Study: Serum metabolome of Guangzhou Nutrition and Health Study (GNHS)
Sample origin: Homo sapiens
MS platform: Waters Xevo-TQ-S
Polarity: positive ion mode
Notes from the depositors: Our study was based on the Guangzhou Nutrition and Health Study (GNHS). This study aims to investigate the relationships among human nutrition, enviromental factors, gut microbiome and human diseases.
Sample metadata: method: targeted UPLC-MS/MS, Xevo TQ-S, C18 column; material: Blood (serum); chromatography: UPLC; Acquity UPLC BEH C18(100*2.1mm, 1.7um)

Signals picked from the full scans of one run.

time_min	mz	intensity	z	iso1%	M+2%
7.05	323.000	8.5e3	-	-	-
7.06	290.100	5.4e3	-	-	-
7.08	423.300	1.7e4	-	-	-
7.16	290.100	9.8e3	-	-	-
7.17	473.100	2.6e3	-	-	-
7.21	300.100	1.2e4	-	-	-
7.25	423.300	4.8e3	-	-	-
7.26	323.000	4.2e3	-	-	-
7.27	290.100	1.0e4	-	-	-
7.36	451.100	7.6e3	-	-	-
7.37	284.100	6.5e3	-	-	-
7.39	323.000	1.2e4	-	-	-
7.42	300.100	2.1e4	-	-	-
7.42	423.300	7.3e3	-	-	-
7.43	290.100	5.7e3	-	-	-
7.46	419.100	2.5e4	-	-	-
7.47	473.100	4.2e3	-	-	-
7.50	284.100	6.8e3	-	-	-
7.51	290.100	1.4e4	-	-	-
7.52	323.000	6.5e3	-	-	-
7.56	426.300	2.7e4	-	-	-
7.57	423.300	5.0e3	-	-	-
7.57	286.000	6.5e4	-	-	-
7.60	419.100	3.2e4	-	-	-
7.60	290.100	9.1e3	-	-	-
7.60	323.000	5.4e3	-	-	-
7.65	284.100	2.8e3	-	-	-
7.67	451.100	1.4e4	-	-	-
7.67	290.100	9.5e3	-	-	-
7.73	323.000	1.2e4	-	-	-
7.77	459.200	2.0e5	-	-	-
7.78	426.300	2.4e7	-	-	-
7.78	423.300	2.8e6	-	-	-
7.81	284.100	1.8e4	-	-	-
7.82	419.100	2.9e3	-	-	-
7.87	290.100	1.1e4	-	-	-
7.91	423.300	1.4e4	-	-	-
7.99	323.000	4.2e3	-	-	-
8.01	290.100	8.7e3	-	-	-
8.01	423.300	6.6e3	-	-	-
8.03	419.100	2.0e4	-	-	-
8.05	426.300	2.0e4	-	-	-
8.12	286.000	1.6e5	-	-	-
8.13	426.300	1.8e4	-	-	-
8.14	419.100	3.8e3	-	-	-
8.14	286.100	4.4e4	-	-	-
8.15	323.000	1.6e4	-	-	-
8.22	290.100	1.0e4	-	-	-
8.23	323.000	9.3e3	-	-	-
8.31	290.100	2.6e3	-	-	-
8.33	473.100	1.4e5	-	-	-
8.37	426.300	6.8e3	-	-	-
8.39	300.100	7.2e3	-	-	-
8.40	451.100	1.2e4	-	-	-
8.40	284.100	2.1e3	-	-	-
8.42	290.100	8.0e3	-	-	-
8.50	473.100	6.5e3	-	-	-
8.51	290.100	9.2e3	-	-	-
8.57	323.000	1.1e4	-	-	-
8.64	284.100	3.1e3	-	-	-
8.67	451.100	6.3e4	-	-	-
8.69	419.100	3.1e4	-	-	-
8.80	284.100	5.5e3	-	-	-
8.82	290.100	8.7e3	-	-	-
8.89	419.100	5.2e3	-	-	-
8.91	323.000	3.1e3	-	-	-
8.95	290.100	5.1e3	-	-	-
